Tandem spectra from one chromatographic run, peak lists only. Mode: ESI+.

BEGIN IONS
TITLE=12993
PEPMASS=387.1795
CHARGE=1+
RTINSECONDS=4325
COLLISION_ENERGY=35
233.0505 213
234.1401 274
263.1384 599
263.9001 713
266.2794 454
281.1033 999
282.1343 812
298.0805 159
370.3086 502
371.2500 512
END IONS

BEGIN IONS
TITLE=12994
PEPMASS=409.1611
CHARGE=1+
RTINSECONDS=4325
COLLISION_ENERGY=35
218.9783 139
264.1552 137
289.2148 999
290.1255 252
291.3437 135
312.9980 206
379.3430 303
390.8191 301
391.4820 440
399.8570 178
END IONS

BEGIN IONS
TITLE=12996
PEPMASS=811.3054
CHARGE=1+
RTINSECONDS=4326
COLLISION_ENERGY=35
631.2403 167
649.6572 308
764.7150 201
792.6870 999
793.2983 237
END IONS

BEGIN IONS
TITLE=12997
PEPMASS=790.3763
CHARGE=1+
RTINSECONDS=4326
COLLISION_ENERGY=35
400.2175 755
703.5231 999
730.8035 356
734.4138 151
END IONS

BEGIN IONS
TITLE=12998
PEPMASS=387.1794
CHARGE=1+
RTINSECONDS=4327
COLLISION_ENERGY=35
126.9029 498
232.8412 275
244.9395 231
246.1614 237
262.9314 639
264.1114 627
266.0532 362
280.9914 699
282.0976 999
370.1639 350
END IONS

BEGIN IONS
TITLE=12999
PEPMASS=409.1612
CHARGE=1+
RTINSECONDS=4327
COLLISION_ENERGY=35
188.1357 145
243.0070 71
264.2909 408
289.2113 768
379.4582 167
391.3464 999
END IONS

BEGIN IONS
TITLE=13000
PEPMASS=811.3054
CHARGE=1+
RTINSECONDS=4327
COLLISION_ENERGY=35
547.4260 917
581.0724 717
660.4662 317
681.1874 298
716.4457 357
731.0699 686
777.3065 298
780.0627 999
794.3552 731
END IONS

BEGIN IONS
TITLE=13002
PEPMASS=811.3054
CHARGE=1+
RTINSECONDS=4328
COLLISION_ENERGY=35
425.3022 847
607.5620 304
631.6003 686
637.0620 125
638.6962 210
661.5588 195
724.0734 355
774.9715 343
792.7076 999
793.9969 181
END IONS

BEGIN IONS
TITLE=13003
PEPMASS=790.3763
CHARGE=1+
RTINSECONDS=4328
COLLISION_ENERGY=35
419.1908 227
478.9738 651
577.2840 290
589.4178 999
611.9325 899
748.6830 466
756.1741 815
759.2061 532
773.8866 670
775.1232 431
END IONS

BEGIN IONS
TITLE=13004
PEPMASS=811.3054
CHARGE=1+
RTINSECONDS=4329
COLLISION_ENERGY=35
507.8368 999
757.2617 300
END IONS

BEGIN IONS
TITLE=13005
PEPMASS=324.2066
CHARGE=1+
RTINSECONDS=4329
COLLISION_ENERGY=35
268.1559 999
END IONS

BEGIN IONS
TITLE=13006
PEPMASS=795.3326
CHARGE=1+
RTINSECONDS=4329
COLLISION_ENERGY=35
341.2723 293
409.4320 881
542.4399 270
665.8600 233
707.3021 429
716.7708 148
750.4981 292
759.5176 154
775.6550 286
777.2373 999
END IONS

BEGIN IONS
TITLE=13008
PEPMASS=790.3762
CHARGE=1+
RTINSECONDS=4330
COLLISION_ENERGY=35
313.2705 333
638.4081 999
736.5185 331
END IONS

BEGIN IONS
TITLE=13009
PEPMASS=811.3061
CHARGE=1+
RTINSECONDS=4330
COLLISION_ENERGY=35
210.9244 528
400.2130 249
421.4371 396
547.3882 999
577.8996 493
715.8141 367
765.0427 378
766.8165 297
781.5970 296
793.4627 256
END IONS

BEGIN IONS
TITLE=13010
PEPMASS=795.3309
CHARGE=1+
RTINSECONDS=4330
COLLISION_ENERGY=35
307.0131 233
399.3433 576
409.1868 999
523.1683 136
749.4193 116
758.4188 146
760.4070 381
777.7989 131
END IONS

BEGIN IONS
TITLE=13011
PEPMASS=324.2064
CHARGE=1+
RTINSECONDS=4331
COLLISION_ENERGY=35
268.2111 999
END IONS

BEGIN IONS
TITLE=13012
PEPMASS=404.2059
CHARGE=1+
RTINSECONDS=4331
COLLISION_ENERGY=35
346.1849 211
357.2745 72
371.2641 101
389.1195 999
END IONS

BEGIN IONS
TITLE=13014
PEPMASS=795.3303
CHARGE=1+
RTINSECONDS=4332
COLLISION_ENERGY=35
309.1909 219
409.2742 999
477.9276 270
517.3445 207
595.3073 51
735.8721 163
762.0016 779
762.6962 68
767.7863 96
777.4139 84
END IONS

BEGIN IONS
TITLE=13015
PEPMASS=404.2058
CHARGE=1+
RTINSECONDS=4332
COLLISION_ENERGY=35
346.2320 145
371.0857 111
389.1261 999
END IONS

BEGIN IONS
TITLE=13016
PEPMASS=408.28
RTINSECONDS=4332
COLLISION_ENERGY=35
257.2061 169
273.2986 191
279.2448 236
289.2449 999
310.3245 132
345.7260 206
372.3967 119
373.0330 222
389.4476 136
390.4265 682
END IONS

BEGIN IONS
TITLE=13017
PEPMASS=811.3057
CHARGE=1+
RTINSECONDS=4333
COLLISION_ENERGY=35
319.1409 171
623.7202 623
643.0776 869
667.3555 467
668.3410 116
680.9570 116
697.7364 127
739.4977 999
740.4962 402
771.1850 258
END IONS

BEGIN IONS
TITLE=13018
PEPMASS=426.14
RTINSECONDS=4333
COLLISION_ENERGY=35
187.9907 999
239.0471 871
267.0549 388
297.1846 747
306.7824 489
317.3875 425
363.3665 429
367.2826 436
378.9622 788
407.3674 882
END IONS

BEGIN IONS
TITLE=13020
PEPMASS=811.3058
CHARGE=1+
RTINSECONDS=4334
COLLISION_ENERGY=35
425.6559 365
517.3741 999
669.7098 513
681.8282 762
715.3531 687
720.8789 264
724.2134 947
755.5156 224
782.4005 466
795.7951 574
END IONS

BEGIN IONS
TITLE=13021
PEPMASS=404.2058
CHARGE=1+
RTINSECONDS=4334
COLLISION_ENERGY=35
281.0865 52
308.9894 84
321.2916 43
339.1740 91
346.2716 180
357.2132 134
362.3147 47
389.2635 999
END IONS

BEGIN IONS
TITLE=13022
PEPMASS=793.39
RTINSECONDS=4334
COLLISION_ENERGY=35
223.2335 544
409.8319 228
422.4806 686
613.3152 547
634.0356 685
757.3296 462
775.3416 999
END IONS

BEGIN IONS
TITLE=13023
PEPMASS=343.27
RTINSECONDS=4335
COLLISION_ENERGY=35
325.2503 999
END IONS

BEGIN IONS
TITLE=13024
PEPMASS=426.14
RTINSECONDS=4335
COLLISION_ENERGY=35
201.0129 107
250.1664 115
282.8715 69
368.3643 229
389.3267 173
390.8516 166
398.1881 258
407.3664 999
409.0998 196
411.0614 161
END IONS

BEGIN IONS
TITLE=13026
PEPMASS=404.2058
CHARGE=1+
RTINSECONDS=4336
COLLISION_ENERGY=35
387.1266 999
END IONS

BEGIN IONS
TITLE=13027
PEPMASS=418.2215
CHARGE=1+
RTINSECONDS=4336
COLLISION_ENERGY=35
281.0587 55
369.2189 48
387.2023 999
END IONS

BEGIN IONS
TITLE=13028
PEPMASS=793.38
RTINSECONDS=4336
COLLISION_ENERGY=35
311.1899 599
521.2260 999
537.4710 495
601.2635 367
607.4803 372
615.4993 355
END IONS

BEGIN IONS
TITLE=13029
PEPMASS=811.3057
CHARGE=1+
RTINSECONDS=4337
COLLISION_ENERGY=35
530.0891 153
545.5296 448
661.3443 386
693.0762 209
709.5961 510
739.2723 563
745.7165 571
795.3350 999
END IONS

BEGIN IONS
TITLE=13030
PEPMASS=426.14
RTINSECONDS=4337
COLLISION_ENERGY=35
223.2511 133
268.1928 256
301.0769 459
305.3322 186
308.3217 156
323.1207 256
354.2344 302
395.1483 197
407.4722 927
408.3840 999
END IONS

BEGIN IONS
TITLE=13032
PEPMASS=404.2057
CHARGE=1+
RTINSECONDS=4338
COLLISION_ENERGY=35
387.0882 999
END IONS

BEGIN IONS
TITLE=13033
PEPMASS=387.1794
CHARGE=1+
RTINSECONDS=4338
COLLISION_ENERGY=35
119.0300 89
126.9582 131
144.9234 76
233.0111 175
245.0716 123
263.0759 420
265.1163 155
281.1043 999
369.1565 226
END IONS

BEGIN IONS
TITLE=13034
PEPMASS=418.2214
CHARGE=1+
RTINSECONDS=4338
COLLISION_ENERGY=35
280.9857 46
369.1666 49
387.0993 999
END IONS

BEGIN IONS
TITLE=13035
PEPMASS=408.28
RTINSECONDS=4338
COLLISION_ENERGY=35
269.1899 77
287.0413 124
289.2881 999
318.3309 183
337.3569 142
347.4191 106
355.2767 241
367.3653 195
390.3508 511
391.1610 210
END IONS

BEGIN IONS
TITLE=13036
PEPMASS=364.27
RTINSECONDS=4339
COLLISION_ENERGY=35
134.9546 391
199.1690 178
203.0174 830
219.2801 198
237.2802 171
265.2487 156
274.2345 334
305.1991 561
346.3575 999
347.0819 956
END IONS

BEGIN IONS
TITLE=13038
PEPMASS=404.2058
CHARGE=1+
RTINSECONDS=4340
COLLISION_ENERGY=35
387.0396 999
END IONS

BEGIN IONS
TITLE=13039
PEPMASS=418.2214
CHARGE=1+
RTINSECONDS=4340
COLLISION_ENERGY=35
267.1744 42
281.1269 67
369.1408 53
387.1187 999
END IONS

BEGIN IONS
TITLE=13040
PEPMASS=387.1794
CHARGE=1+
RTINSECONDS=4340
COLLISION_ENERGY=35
119.0180 208
126.8903 217
136.9635 202
233.1922 109
244.9042 246
263.0272 711
281.1772 999
351.3994 150
369.3088 415
378.3926 128
END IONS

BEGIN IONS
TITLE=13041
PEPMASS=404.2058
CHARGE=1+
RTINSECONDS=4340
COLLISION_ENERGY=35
388.0972 999
END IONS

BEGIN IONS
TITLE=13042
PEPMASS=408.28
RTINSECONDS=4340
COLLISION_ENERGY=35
155.1375 85
198.0785 129
289.0912 999
318.0626 83
359.2514 165
371.1666 163
372.7960 416
379.2199 137
390.1701 259
399.0153 56
END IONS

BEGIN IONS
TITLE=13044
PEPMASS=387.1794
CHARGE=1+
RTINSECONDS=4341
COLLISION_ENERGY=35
118.9156 151
126.9765 199
137.1332 106
232.9470 331
245.0356 205
262.9613 929
265.0690 239
281.0532 999
369.0909 517
374.7654 80
END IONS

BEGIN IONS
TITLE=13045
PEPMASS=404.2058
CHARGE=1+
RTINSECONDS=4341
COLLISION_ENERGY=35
356.2134 68
387.2735 120
388.1110 999
END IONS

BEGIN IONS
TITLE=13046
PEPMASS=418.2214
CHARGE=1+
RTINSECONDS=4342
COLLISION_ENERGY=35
370.1457 40
387.4442 203
388.3000 999
END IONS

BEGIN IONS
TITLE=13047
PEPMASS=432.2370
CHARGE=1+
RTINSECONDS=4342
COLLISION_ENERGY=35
267.0446 78
281.0772 90
369.2262 48
387.1078 999
END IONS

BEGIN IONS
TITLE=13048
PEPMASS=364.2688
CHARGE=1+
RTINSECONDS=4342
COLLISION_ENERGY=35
191.1692 999
200.0028 361
255.1113 361
265.0414 547
295.2320 523
305.1625 540
315.1089 298
328.3304 316
345.7171 550
347.2474 640
END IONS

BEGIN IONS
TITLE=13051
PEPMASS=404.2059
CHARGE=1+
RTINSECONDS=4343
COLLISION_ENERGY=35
355.1865 94
356.3256 69
387.4078 219
388.2101 999
END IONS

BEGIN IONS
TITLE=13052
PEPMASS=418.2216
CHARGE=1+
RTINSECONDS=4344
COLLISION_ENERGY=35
281.1147 53
387.1068 592
388.1338 999
END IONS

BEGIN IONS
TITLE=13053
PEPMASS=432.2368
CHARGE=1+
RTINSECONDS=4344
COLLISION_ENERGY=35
267.0430 49
281.1444 63
369.1389 71
387.1661 999
END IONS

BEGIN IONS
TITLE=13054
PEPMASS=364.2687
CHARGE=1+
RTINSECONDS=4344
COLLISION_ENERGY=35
195.0109 141
221.0262 209
274.1248 567
295.2270 179
329.1532 171
333.3255 266
345.9678 999
346.6965 626
347.3722 816
355.8867 209
END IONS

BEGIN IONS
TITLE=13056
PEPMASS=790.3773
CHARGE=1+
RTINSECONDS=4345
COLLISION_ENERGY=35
628.1708 721
673.5936 999
771.9830 420
END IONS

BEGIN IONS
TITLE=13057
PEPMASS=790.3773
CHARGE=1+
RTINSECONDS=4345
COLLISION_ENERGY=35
296.2919 931
305.3223 749
405.3333 518
517.2245 800
625.7162 999
641.2864 372
678.6185 425
754.3895 606
772.8498 422
773.7042 899
END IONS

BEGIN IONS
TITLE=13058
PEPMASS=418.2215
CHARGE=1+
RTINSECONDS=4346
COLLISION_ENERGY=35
267.9941 47
281.9409 41
370.1112 99
388.1909 999
END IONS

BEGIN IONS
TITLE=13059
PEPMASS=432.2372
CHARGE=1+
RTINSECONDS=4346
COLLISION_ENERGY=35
281.1020 101
369.2096 52
387.1393 999
END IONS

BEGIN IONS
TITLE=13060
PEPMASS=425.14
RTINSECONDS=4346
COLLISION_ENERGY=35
244.2141 179
298.0898 112
347.1889 109
357.4294 213
364.7039 126
382.7583 117
393.0551 165
406.8174 999
407.4954 187
408.3933 139
END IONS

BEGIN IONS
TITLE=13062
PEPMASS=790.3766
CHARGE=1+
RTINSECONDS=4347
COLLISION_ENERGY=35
508.3975 104
519.7806 999
644.7757 104
727.9302 503
731.2508 164
753.7905 285
757.3476 230
771.3849 163
772.3762 664
END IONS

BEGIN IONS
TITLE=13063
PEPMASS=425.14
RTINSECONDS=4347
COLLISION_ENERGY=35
211.1916 557
236.9217 315
266.2522 366
301.2688 307
307.2751 316
325.3258 383
365.6556 451
372.7408 310
393.4696 455
407.3997 999
END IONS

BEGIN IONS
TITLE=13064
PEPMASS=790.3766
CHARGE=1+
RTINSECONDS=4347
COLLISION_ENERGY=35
397.2137 603
452.5256 906
637.1507 322
773.2315 999
END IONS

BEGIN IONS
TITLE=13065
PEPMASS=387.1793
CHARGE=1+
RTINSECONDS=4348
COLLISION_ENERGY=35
263.3102 397
264.0374 497
266.0560 377
275.2414 422
281.0759 681
282.0177 718
308.9507 381
313.0493 227
369.8683 672
371.1996 999
END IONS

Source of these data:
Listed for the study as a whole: food metagenome, blank sample
Instrument: LTQ-FT (Thermo Fisher Scientific)
This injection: food: Lactic acid bacteria beverages; organism: food metagenome
Dataset: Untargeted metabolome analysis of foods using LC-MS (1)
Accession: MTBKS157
